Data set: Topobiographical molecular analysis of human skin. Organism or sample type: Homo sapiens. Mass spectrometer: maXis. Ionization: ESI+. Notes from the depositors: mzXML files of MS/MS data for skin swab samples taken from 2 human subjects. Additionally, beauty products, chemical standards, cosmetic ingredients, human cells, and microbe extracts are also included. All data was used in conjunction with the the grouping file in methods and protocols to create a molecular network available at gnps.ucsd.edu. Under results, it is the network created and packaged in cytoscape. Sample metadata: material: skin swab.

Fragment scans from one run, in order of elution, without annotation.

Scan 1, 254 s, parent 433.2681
<pre>
- 125.0957 | 70
- 171.1028 | 73
- 189.1120 | 80
- 227.1288 | 410
- 228.1329 | 51
- 245.1391 | 999
- 246.1416 | 83
- 397.2206 | 187
- 415.2332 | 409
- 416.2371 | 106
</pre>

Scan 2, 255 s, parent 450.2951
<pre>
- 125.0956 | 169
- 189.0572 | 188
- 227.1266 | 698
- 228.1328 | 172
- 245.1399 | 999
- 246.1392 | 219
- 397.2249 | 368
- 415.2330 | 664
- 416.2404 | 252
- 431.1919 | 185
</pre>

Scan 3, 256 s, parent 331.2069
<pre>
- 105.0356 | 174
- 149.0604 | 999
- 150.0647 | 120
- 167.1104 | 98
- 173.0872 | 76
- 177.0877 | 142
- 178.0909 | 136
- 186.1551 | 85
- 226.2169 | 183
- 234.0942 | 85
</pre>

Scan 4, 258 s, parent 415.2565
<pre>
- 125.0954 | 334
- 153.0864 | 143
- 171.1018 | 440
- 189.1138 | 452
- 195.1395 | 118
- 227.1269 | 999
- 228.1319 | 224
- 261.1120 | 163
- 397.2262 | 399
- 398.2262 | 151
</pre>

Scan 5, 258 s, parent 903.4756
<pre>
- 227.0563 | 213
- 245.0695 | 278
- 263.0782 | 268
- 283.0862 | 168
- 289.1910 | 130
- 301.0941 | 155
- 302.1008 | 137
- 319.1041 | 110
- 471.1904 | 999
- 472.1905 | 333
</pre>

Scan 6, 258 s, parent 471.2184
<pre>
- 165.0255 | 276
- 209.0490 | 404
- 227.0598 | 425
- 227.1260 | 266
- 233.0829 | 340
- 245.0694 | 563
- 261.1136 | 999
- 295.1552 | 414
- 340.1144 | 308
- 455.2260 | 457
</pre>

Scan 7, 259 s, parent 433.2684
<pre>
- 107.0858 | 101
- 171.1045 | 94
- 227.1288 | 863
- 241.1427 | 70
- 245.1388 | 385
- 246.1423 | 76
- 397.2227 | 228
- 415.2321 | 999
- 416.2362 | 269
- 417.2375 | 83
</pre>

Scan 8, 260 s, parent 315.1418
<pre>
- 105.0331 | 238
- 107.0484 | 860
- 108.0519 | 163
- 149.0606 | 999
- 150.0634 | 389
- 160.1097 | 111
- 219.1067 | 163
- 240.2362 | 111
- 251.2470 | 115
- 257.1492 | 115
</pre>

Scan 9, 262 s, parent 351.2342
<pre>
- 117.0579 | 658
- 128.0627 | 658
- 151.0930 | 999
- 222.0963 | 560
- 233.1522 | 877
- 290.1487 | 560
- 302.1576 | 633
- 311.1399 | 609
- 315.1825 | 585
- 349.2028 | 853
</pre>

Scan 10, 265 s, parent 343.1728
<pre>
- 105.0332 | 684
- 110.1085 | 69
- 133.1039 | 72
- 163.0745 | 999
- 164.0795 | 193
- 171.0986 | 66
- 211.1008 | 77
- 211.1397 | 77
- 293.2120 | 122
- 311.2129 | 98
</pre>

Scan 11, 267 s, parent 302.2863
<pre>
- 200.2000 | 59
- 236.2371 | 154
- 249.1900 | 44
- 249.2230 | 42
- 250.2173 | 48
- 266.2481 | 999
- 267.2515 | 197
- 268.2560 | 47
- 284.2589 | 83
</pre>

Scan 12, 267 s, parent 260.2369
<pre>
- 106.0858 | 999
- 133.0672 | 121
- 137.1320 | 121
- 161.9766 | 111
- 164.0850 | 130
- 199.1680 | 545
- 202.0146 | 111
- 204.0600 | 125
- 215.1848 | 145
- 242.2120 | 256
</pre>

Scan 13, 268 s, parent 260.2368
<pre>
- 106.0851 | 999
- 129.0929 | 380
- 191.1369 | 281
- 199.1685 | 549
- 227.1139 | 295
- 227.1888 | 310
- 232.0907 | 324
- 238.0439 | 352
- 250.1073 | 295
- 253.9580 | 324
</pre>

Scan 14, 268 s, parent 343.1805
<pre>
- 105.0329 | 474
- 163.0749 | 999
- 164.0773 | 144
- 175.1130 | 64
- 188.0696 | 64
- 205.0354 | 59
- 251.0861 | 64
- 258.0489 | 64
- 291.1946 | 95
- 341.0830 | 66
</pre>

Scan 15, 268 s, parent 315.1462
<pre>
- 105.0332 | 344
- 105.0687 | 103
- 138.1303 | 86
- 149.0600 | 999
- 151.1128 | 132
- 155.1052 | 79
- 199.1088 | 83
- 259.2000 | 126
- 287.0681 | 83
- 297.1943 | 86
</pre>

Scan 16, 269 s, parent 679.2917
<pre>
- 151.1076 | 65
- 197.0159 | 75
- 337.1033 | 506
- 338.1078 | 212
- 352.0496 | 92
- 365.1365 | 999
- 366.1360 | 177
- 500.2960 | 72
- 676.3572 | 117
- 677.3762 | 70
</pre>

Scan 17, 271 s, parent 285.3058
<pre>
- 103.0770 | 66
- 109.1012 | 82
- 113.0657 | 77
- 123.1253 | 74
- 131.0885 | 69
- 155.0979 | 69
- 203.0985 | 107
- 240.2315 | 999
- 241.2347 | 277
- 265.0942 | 69
</pre>

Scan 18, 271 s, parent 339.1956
<pre>
- 103.0568 | 56
- 105.0345 | 72
- 125.0944 | 61
- 128.9417 | 56
- 130.0684 | 59
- 137.0576 | 64
- 205.1237 | 61
- 323.1816 | 64
- 337.1053 | 999
- 337.2065 | 92
</pre>

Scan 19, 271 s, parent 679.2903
<pre>
- 132.0760 | 57
- 217.1786 | 64
- 337.1044 | 420
- 363.2072 | 73
- 365.1372 | 999
- 366.1429 | 184
- 367.1399 | 95
- 468.5270 | 61
- 601.2903 | 64
- 652.9761 | 73
</pre>

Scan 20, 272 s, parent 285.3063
<pre>
- 240.2325 | 999
- 241.2361 | 146
- 242.2388 | 81
</pre>

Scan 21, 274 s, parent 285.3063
<pre>
- 105.0381 | 59
- 106.0869 | 69
- 151.0758 | 102
- 153.0863 | 64
- 200.1328 | 67
- 225.1705 | 74
- 240.2317 | 999
- 241.2333 | 150
- 260.1259 | 74
- 263.7104 | 64
</pre>

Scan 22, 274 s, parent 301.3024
<pre>
- 239.1909 | 42
- 240.2312 | 999
- 241.2336 | 191
</pre>

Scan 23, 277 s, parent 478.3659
<pre>
- 107.0878 | 265
- 181.1231 | 253
- 298.2700 | 204
- 316.2839 | 999
- 317.2914 | 216
- 323.7179 | 185
- 441.2495 | 290
- 460.3115 | 185
- 470.2542 | 191
- 475.2428 | 228
</pre>

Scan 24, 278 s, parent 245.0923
<pre>
- 116.9890 | 692
- 144.0936 | 564
- 146.0933 | 564
- 152.0599 | 564
- 163.0682 | 564
- 169.0772 | 692
- 226.1798 | 589
- 227.1349 | 743
- 229.0717 | 999
- 243.1013 | 589
</pre>

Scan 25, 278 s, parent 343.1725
<pre>
- 105.0332 | 739
- 106.0370 | 105
- 117.0751 | 76
- 163.0764 | 999
- 163.1041 | 91
- 164.0787 | 309
- 240.2304 | 639
- 241.2362 | 93
- 243.1385 | 74
- 295.1620 | 76
</pre>

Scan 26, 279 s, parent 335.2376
<pre>
- 106.0042 | 520
- 106.0364 | 999
- 110.9802 | 579
- 150.0609 | 739
- 239.1219 | 479
- 250.9412 | 579
- 274.0709 | 579
- 293.0378 | 479
- 313.1068 | 479
- 333.3213 | 620
</pre>

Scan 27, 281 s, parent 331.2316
<pre>
- 105.0329 | 136
- 118.9075 | 79
- 149.0590 | 999
- 150.0619 | 125
- 157.1274 | 57
- 171.1019 | 277
- 189.1116 | 141
- 273.1338 | 52
- 279.1968 | 55
- 314.1974 | 91
</pre>

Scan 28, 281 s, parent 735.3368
<pre>
- 120.9903 | 787
- 191.1140 | 878
- 274.1270 | 908
- 396.2352 | 817
- 519.2933 | 817
- 536.0679 | 878
- 545.2505 | 999
- 567.3064 | 908
- 584.9247 | 908
- 658.1176 | 938
</pre>

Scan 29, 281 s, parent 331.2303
<pre>
- 105.0338 | 241
- 120.9247 | 62
- 125.0993 | 74
- 149.0587 | 999
- 171.0991 | 116
- 178.9881 | 62
- 277.2154 | 125
- 296.2938 | 67
- 298.2787 | 89
- 316.2803 | 109
</pre>

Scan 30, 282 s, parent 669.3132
<pre>
- 91.0557 | 640
- 126.0626 | 691
- 133.1055 | 717
- 141.0715 | 999
- 164.0430 | 640
- 225.0036 | 640
- 245.1251 | 666
- 327.0246 | 768
- 601.8414 | 794
- 667.2535 | 666
</pre>

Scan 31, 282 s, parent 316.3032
<pre>
- 105.0328 | 61
- 149.0605 | 114
- 250.2527 | 141
- 263.2367 | 42
- 280.2635 | 999
- 281.2663 | 150
- 298.2742 | 88
</pre>

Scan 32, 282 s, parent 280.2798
<pre>
- 93.0548 | 338
- 106.0628 | 338
- 107.0755 | 354
- 110.0627 | 369
- 115.0681 | 446
- 142.0911 | 415
- 151.0735 | 384
- 248.2386 | 369
- 250.2556 | 999
- 258.1673 | 369
</pre>

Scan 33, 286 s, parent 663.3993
<pre>
- 111.0448 | 158
- 155.0702 | 504
- 173.0796 | 90
- 217.1053 | 84
- 227.1243 | 98
- 457.2438 | 71
- 475.2531 | 100
- 645.3567 | 69
- 649.3073 | 999
- 650.3073 | 315
</pre>

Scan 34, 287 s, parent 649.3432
<pre>
- 111.0443 | 373
- 113.0589 | 138
- 127.0767 | 132
- 155.0706 | 999
- 156.0744 | 132
- 173.0816 | 377
- 217.1068 | 195
- 337.1031 | 100
- 433.2006 | 71
- 605.2848 | 168
</pre>

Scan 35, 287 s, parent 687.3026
<pre>
- 196.0543 | 613
- 221.0722 | 636
- 223.0691 | 591
- 275.1615 | 636
- 415.2346 | 636
- 447.9375 | 613
- 465.2576 | 704
- 495.7437 | 681
- 600.0524 | 658
- 685.3420 | 999
</pre>

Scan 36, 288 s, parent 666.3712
<pre>
- 111.0435 | 193
- 127.0757 | 61
- 155.0708 | 759
- 156.0761 | 91
- 173.0821 | 206
- 217.1075 | 161
- 605.2801 | 59
- 649.3084 | 999
- 650.3095 | 369
- 651.3110 | 107
</pre>

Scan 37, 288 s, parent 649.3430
<pre>
- 101.0643 | 150
- 111.0435 | 290
- 127.0760 | 179
- 155.0708 | 999
- 173.0809 | 251
- 174.0869 | 136
- 217.1079 | 129
- 337.1029 | 806
- 365.1383 | 154
- 433.1957 | 147
</pre>

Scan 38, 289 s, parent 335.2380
<pre>
- 106.0375 | 500
- 149.0602 | 829
- 150.0626 | 475
- 223.0899 | 402
- 261.1017 | 426
- 265.0941 | 597
- 288.2325 | 390
- 332.2114 | 402
- 333.1690 | 548
- 333.2068 | 999
</pre>

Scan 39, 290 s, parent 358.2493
<pre>
- 92.9972 | 73
- 105.0337 | 328
- 123.0825 | 73
- 132.0440 | 81
- 163.0759 | 999
- 195.0062 | 75
- 212.0986 | 84
- 222.0844 | 73
- 279.1234 | 78
- 343.2011 | 110
</pre>

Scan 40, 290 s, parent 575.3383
<pre>
- 227.1274 | 623
- 261.1118 | 332
- 337.1068 | 999
- 351.1811 | 194
- 365.1332 | 208
- 387.2004 | 241
- 388.2050 | 178
- 415.2326 | 221
- 539.2864 | 235
- 557.2958 | 476
</pre>

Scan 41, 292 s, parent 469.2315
<pre>
- 105.0692 | 886
- 125.0966 | 509
- 147.1164 | 603
- 149.0617 | 528
- 184.0749 | 848
- 193.1084 | 547
- 261.1133 | 999
- 295.1552 | 584
- 378.1793 | 509
- 409.1795 | 924
</pre>

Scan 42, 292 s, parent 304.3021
<pre>
- 211.2050 | 228
- 239.2389 | 228
- 243.1045 | 245
- 256.2625 | 587
- 257.2641 | 359
- 267.1939 | 315
- 268.2680 | 482
- 269.2662 | 455
- 286.2736 | 999
- 287.2739 | 272
</pre>

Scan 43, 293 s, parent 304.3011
<pre>
- 113.0687 | 755
- 127.0859 | 633
- 138.0977 | 585
- 225.1169 | 658
- 245.1166 | 633
- 256.2638 | 926
- 257.1046 | 609
- 261.1179 | 731
- 286.2738 | 853
- 302.1467 | 999
</pre>

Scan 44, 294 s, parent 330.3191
<pre>
- 97.1083 | 73
- 98.9865 | 65
- 105.0337 | 422
- 115.0446 | 73
- 141.0927 | 65
- 149.0596 | 999
- 203.8756 | 70
- 256.1205 | 73
- 294.2767 | 110
- 312.2935 | 107
</pre>

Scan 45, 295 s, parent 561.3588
<pre>
- 213.1129 | 359
- 227.1270 | 420
- 355.2113 | 486
- 369.2290 | 409
- 373.2226 | 841
- 387.2382 | 486
- 401.2133 | 605
- 415.2304 | 355
- 526.3047 | 374
- 543.3199 | 999
</pre>

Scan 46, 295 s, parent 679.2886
<pre>
- 161.1528 | 62
- 337.1050 | 349
- 338.1133 | 95
- 365.1359 | 999
- 366.1409 | 292
- 367.1422 | 88
- 545.4764 | 71
- 676.3517 | 97
- 677.3239 | 69
- 677.3889 | 83
</pre>

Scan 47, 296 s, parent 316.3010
<pre>
- 105.0331 | 428
- 149.0589 | 999
- 150.0627 | 154
- 254.2462 | 112
- 262.2566 | 157
- 263.2381 | 117
- 280.2628 | 532
- 281.2701 | 157
- 298.2744 | 557
- 299.2763 | 215
</pre>

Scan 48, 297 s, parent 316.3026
<pre>
- 105.0335 | 171
- 149.0593 | 999
- 150.0626 | 127
- 171.1068 | 97
- 189.1101 | 82
- 263.2411 | 93
- 279.2299 | 84
- 280.2631 | 426
- 281.2677 | 131
- 298.2728 | 479
</pre>

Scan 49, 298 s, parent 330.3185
<pre>
- 105.0353 | 151
- 149.0603 | 999
- 150.0643 | 110
- 155.1127 | 75
- 228.2319 | 65
- 264.2674 | 158
- 293.1672 | 65
- 294.2796 | 818
- 295.2817 | 188
- 312.2899 | 113
</pre>

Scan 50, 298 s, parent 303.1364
<pre>
- 91.0556 | 371
- 105.0321 | 532
- 123.0768 | 629
- 125.0589 | 419
- 143.0050 | 403
- 149.0586 | 999
- 165.0555 | 580
- 195.0785 | 548
- 239.1650 | 419
- 301.1404 | 387
</pre>

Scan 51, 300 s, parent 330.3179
<pre>
- 105.0341 | 324
- 136.0724 | 96
- 149.0599 | 999
- 150.0643 | 84
- 210.0709 | 93
- 258.1896 | 84
- 262.1115 | 90
- 269.2441 | 90
- 293.2103 | 119
- 294.2755 | 135
</pre>

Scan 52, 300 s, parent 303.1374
<pre>
- 105.0315 | 266
- 113.0615 | 404
- 123.1187 | 297
- 146.0620 | 266
- 183.0244 | 297
- 206.9387 | 276
- 211.1066 | 276
- 214.0984 | 308
- 247.1010 | 287
- 301.1396 | 999
</pre>

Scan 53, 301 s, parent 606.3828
<pre>
- 125.0945 | 245
- 213.1134 | 332
- 227.1251 | 373
- 365.1357 | 543
- 366.1416 | 340
- 397.2177 | 270
- 401.2173 | 999
- 415.2273 | 381
- 553.2994 | 427
- 571.3107 | 750
</pre>

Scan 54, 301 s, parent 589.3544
<pre>
- 227.1295 | 520
- 228.1284 | 266
- 383.2057 | 977
- 397.2234 | 382
- 401.2159 | 999
- 415.2335 | 677
- 553.3022 | 598
- 554.2977 | 288
- 571.3096 | 902
- 572.3094 | 451
</pre>

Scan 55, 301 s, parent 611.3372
<pre>
- 149.0592 | 742
- 215.1382 | 856
- 228.0588 | 742
- 259.1681 | 742
- 269.1332 | 999
- 293.1433 | 770
- 437.2218 | 742
- 455.2003 | 742
- 507.4860 | 770
- 608.3786 | 942
</pre>

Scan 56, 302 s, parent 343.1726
<pre>
- 104.0583 | 60
- 105.0335 | 559
- 163.0762 | 999
- 164.0805 | 128
- 245.0613 | 56
- 259.2225 | 68
- 291.1960 | 64
- 294.1382 | 56
- 299.1170 | 66
- 321.1439 | 56
</pre>

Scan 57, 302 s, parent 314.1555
<pre>
- 105.0343 | 200
- 106.0370 | 84
- 149.0596 | 999
- 150.0633 | 125
- 156.1147 | 87
- 159.1400 | 78
- 178.1670 | 84
- 215.0945 | 144
- 295.2291 | 219
- 303.1468 | 115
</pre>

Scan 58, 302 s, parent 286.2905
<pre>
- 151.1455 | 43
- 238.2527 | 180
- 239.2581 | 52
- 250.2521 | 69
- 268.2631 | 999
- 269.2670 | 159
</pre>

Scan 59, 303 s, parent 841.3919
<pre>
- 184.0803 | 363
- 185.1041 | 466
- 245.1361 | 375
- 339.1985 | 795
- 455.2386 | 363
- 552.3146 | 363
- 570.3554 | 420
- 721.3041 | 760
- 781.3244 | 999
- 782.3330 | 829
</pre>

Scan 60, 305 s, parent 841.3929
<pre>
- 157.1015 | 999
- 199.1118 | 580
- 204.0914 | 599
- 279.1815 | 879
- 405.2321 | 580
- 455.2726 | 580
- 503.2981 | 560
- 601.2671 | 779
- 680.2066 | 599
- 812.5117 | 620
</pre>
